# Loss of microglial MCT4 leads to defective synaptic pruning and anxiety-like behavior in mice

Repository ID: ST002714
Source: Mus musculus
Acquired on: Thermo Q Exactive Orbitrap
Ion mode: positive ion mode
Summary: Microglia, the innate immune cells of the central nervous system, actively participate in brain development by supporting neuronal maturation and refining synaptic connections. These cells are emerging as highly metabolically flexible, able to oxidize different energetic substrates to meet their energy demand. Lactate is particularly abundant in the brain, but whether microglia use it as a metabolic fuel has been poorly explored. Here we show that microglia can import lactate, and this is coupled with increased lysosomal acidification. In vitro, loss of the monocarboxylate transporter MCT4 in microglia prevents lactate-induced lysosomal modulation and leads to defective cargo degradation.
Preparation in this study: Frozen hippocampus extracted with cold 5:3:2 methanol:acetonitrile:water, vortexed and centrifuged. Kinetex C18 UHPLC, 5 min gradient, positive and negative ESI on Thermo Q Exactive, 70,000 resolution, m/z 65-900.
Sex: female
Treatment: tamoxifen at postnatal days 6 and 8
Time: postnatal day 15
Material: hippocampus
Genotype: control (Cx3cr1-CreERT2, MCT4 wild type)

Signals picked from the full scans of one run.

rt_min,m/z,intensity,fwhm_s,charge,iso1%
0.29,70.013,1.5e6,4,-,-
0.30,89.507,5.1e6,2,-,-
0.30,81.521,4.2e6,3,-,-
0.30,109.023,1.6e6,11,-,-
0.30,91.028,9.6e5,13,-,-
0.31,113.964,1.8e7,2,-,-
0.31,102.034,1.8e7,5,-,-
0.31,139.018,2.1e6,4,-,-
0.31,83.060,1.2e7,3,-,-
0.31,159.969,3.7e6,2,-,-
0.31,111.039,2.2e6,8,-,-
0.31,143.997,2.2e6,24,-,-
0.31,122.547,1.4e6,25,-,-
0.33,98.512,2.0e7,2,-,-
0.33,90.526,1.4e7,2,-,-
0.36,70.013,1.4e6,4,-,-
0.41,89.507,4.9e6,5,-,-
0.41,81.521,3.9e6,3,-,-
0.42,113.964,1.9e7,6,-,-
0.42,102.034,1.6e7,5,-,-
0.42,159.969,3.9e6,6,-,-
0.42,139.018,2.1e6,10,-,-
0.42,70.013,1.4e6,2,-,-
0.42,143.040,1.3e6,6,-,-
0.42,83.060,1.2e7,7,-,-
0.44,79.018,2.7e6,17,-,-
0.44,98.512,2.1e7,7,-,-
0.44,131.974,6.8e6,2,-,-
0.44,89.507,4.9e6,3,-,-
0.44,81.521,3.9e6,6,-,-
0.44,159.969,3.6e6,4,-,-
0.46,83.061,8.2e6,2,-,-
0.47,90.526,1.4e7,11,1,0
0.47,122.547,1.4e6,8,-,-
0.47,89.507,4.9e6,3,-,-
0.50,111.039,1.9e6,5,-,-
0.51,70.013,1.5e6,4,-,-
0.52,91.028,9.2e5,7,-,-
0.53,143.040,1.3e6,4,-,-
0.53,83.060,1.0e7,4,-,-
0.53,159.969,4.1e6,3,-,-
0.53,81.521,4.0e6,3,-,-
0.53,110.522,2.2e6,23,-,-
0.54,89.507,5.6e6,3,-,-
0.55,131.974,7.6e6,6,-,-
0.55,113.964,2.2e7,5,-,-
0.55,97.515,1.4e6,4,1,11
0.56,79.018,2.7e6,10,-,-
0.57,98.512,2.4e7,4,1,4
0.57,129.139,1.3e6,2,1,7
0.58,131.974,7.2e6,3,-,-
0.58,146.165,6.6e6,2,1,6
0.58,109.023,1.8e6,15,-,-
0.58,89.507,6.8e6,3,-,-
0.58,82.014,2.5e6,2,-,-
0.59,83.536,8.2e6,1,-,-
0.59,94.045,8.8e7,2,1,0
0.59,82.537,6.7e7,2,1,1
0.59,123.040,4.1e7,2,1,4
0.59,94.546,1.6e7,2,-,-
0.59,73.532,1.6e7,1,-,-
0.59,128.019,1.6e7,2,1,3
0.59,95.044,1.3e7,2,-,-
0.59,100.024,8.9e6,2,1,2
0.59,83.038,7.3e6,2,-,-
0.59,110.009,6.4e6,2,1,5
0.59,152.036,4.9e6,2,1,9
0.59,82.014,4.2e6,2,1,2
0.59,81.521,4.0e6,1,-,-
0.59,83.039,3.0e6,2,-,-
0.59,71.029,2.4e6,2,-,-
0.59,74.531,2.1e6,1,-,-
0.59,118.035,1.9e6,2,1,16
0.59,129.020,1.8e6,2,1,8
0.59,265.016,1.6e6,2,1,24
0.59,242.000,1.5e6,2,1,21
0.59,255.939,1.3e6,2,1,15
0.59,146.030,1.1e6,2,1,13
0.59,95.546,1.0e6,2,-,-
0.59,91.543,9.7e5,2,-,-
0.59,74.034,8.6e5,2,-,-
0.60,151.036,4.2e7,2,1,3
0.60,141.051,5.2e6,2,1,3
0.60,124.041,5.0e6,2,1,6
0.60,164.067,3.6e6,2,1,3
0.60,72.081,2.4e6,2,1,3
0.60,74.032,1.7e6,2,-,-
0.60,89.107,1.3e6,2,-,-
0.60,101.025,1.3e6,2,-,-
0.60,192.062,1.1e6,2,1,15
0.60,169.046,1.0e6,2,1,9
0.60,296.966,8.1e5,2,1,16
0.60,126.103,1.7e6,2,1,6
0.61,147.113,1.9e7,1,1,6
0.61,156.077,1.3e7,2,1,6
0.61,130.087,1.0e7,1,1,5
0.61,84.081,2.8e6,1,-,-
0.61,114.061,1.6e6,1,-,-
0.61,123.594,9.6e5,2,-,-
0.62,207.051,1.2e6,1,-,-
0.62,191.077,1.1e6,1,-,-
0.62,169.095,1.0e6,1,-,-
0.62,178.059,8.8e5,2,-,-
0.63,226.952,2.3e6,2,-,-
0.63,320.869,8.8e5,2,-,-
0.63,216.015,8.3e5,2,-,-
0.63,122.925,4.6e7,2,1,1
0.63,274.873,1.9e7,1,1,4
0.63,258.900,1.4e7,1,1,4
0.63,242.926,9.1e6,1,1,3
0.63,190.912,8.2e6,1,-,-
0.63,189.160,5.4e6,2,1,9
0.63,90.977,5.3e6,2,-,-
0.63,106.951,4.8e6,1,-,-
0.63,342.861,4.7e6,1,-,-
0.63,426.822,4.6e6,1,-,-
0.63,410.848,4.5e6,1,-,-
0.63,175.119,4.2e6,3,1,6
0.63,494.810,4.1e6,1,-,-
0.63,326.887,3.4e6,1,-,-
0.63,478.836,3.4e6,1,-,-
0.63,394.875,3.1e6,1,-,-
0.63,510.784,3.0e6,1,-,-
0.63,174.938,2.4e6,1,-,-
0.63,562.798,2.1e6,1,-,-
0.63,578.771,1.9e6,1,-,-
0.63,462.862,1.9e6,1,-,-
0.63,646.759,1.6e6,1,-,-
0.63,546.823,1.6e6,1,-,-
0.63,630.785,1.5e6,1,-,-
0.63,158.964,1.3e6,2,-,-
0.63,662.733,1.3e6,1,-,-
0.63,310.913,1.2e6,2,-,-
0.63,428.820,1.2e6,1,-,-
0.63,714.747,1.2e6,1,-,-
0.63,730.720,1.2e6,1,-,-
0.63,378.901,1.1e6,2,-,-
0.63,192.910,1.1e6,1,-,-
0.63,512.782,1.1e6,1,-,-
0.63,496.808,1.1e6,1,-,-
0.63,614.811,1.0e6,1,-,-
0.63,344.859,9.7e5,1,-,-
0.63,412.846,9.7e5,1,-,-
0.63,698.772,9.3e5,1,-,-
0.63,360.833,8.9e5,1,-,-
0.63,530.849,8.7e5,1,-,-
0.63,798.708,8.5e5,1,-,-
0.64,290.847,9.3e6,1,-,-
0.64,206.886,7.0e6,1,-,-
0.64,358.835,3.5e6,1,-,-
0.64,292.845,2.5e6,1,-,-
0.64,442.796,2.1e6,1,-,-
0.64,208.884,1.5e6,1,-,-
0.64,526.758,1.4e6,1,-,-
0.64,84.911,1.3e6,2,-,-
0.64,79.990,8.7e5,2,-,-
0.64,207.015,3.2e6,1,-,-
0.64,219.027,2.2e6,1,-,-
0.64,201.964,1.1e6,1,-,-
0.65,185.032,1.7e7,1,1,5
0.65,169.059,1.1e7,2,1,4
0.65,185.960,6.5e6,1,-,-
0.65,201.934,6.4e6,1,-,-
0.65,296.066,5.2e6,1,-,-
0.65,203.053,3.7e6,2,-,-
0.65,169.986,3.5e6,1,-,-
0.65,179.982,2.0e6,2,-,-
0.65,348.930,1.3e6,1,-,-
0.65,151.048,1.2e6,1,-,-
0.65,364.905,1.0e6,1,-,-
0.65,332.956,8.9e5,1,-,-
0.65,104.107,1.6e8,2,1,0
0.65,90.055,2.9e7,2,1,3
0.65,163.978,1.8e7,2,-,-
0.65,84.045,1.4e7,1,1,5
0.65,106.050,1.2e7,2,1,3
0.65,105.110,9.5e6,1,-,-
0.65,76.039,5.4e6,2,-,-
0.65,156.077,4.8e6,2,-,-
0.65,137.071,3.8e6,1,-,-
0.65,222.029,3.7e6,2,-,-
0.65,414.008,2.3e6,1,-,-
0.65,206.055,2.2e6,2,-,-
0.65,293.145,1.7e6,1,-,-
0.65,280.092,1.5e6,1,-,-
0.65,273.018,1.5e6,2,-,-
0.65,165.977,1.0e6,2,-,-
0.65,435.989,9.6e5,2,-,-
0.65,231.065,8.2e5,1,-,-
0.66,130.050,1.7e8,2,1,5
0.66,104.071,1.7e8,1,1,4
0.66,147.077,1.6e8,2,1,5
0.66,126.022,7.2e7,3,1,2
0.66,162.113,6.7e7,2,1,7
0.66,184.073,4.7e7,2,1,5
0.66,134.045,2.2e7,3,1,4
0.66,258.110,1.9e7,1,1,8
0.66,120.066,1.1e7,1,1,4
0.66,102.055,9.7e6,2,1,3
0.66,142.027,6.7e6,3,-,-
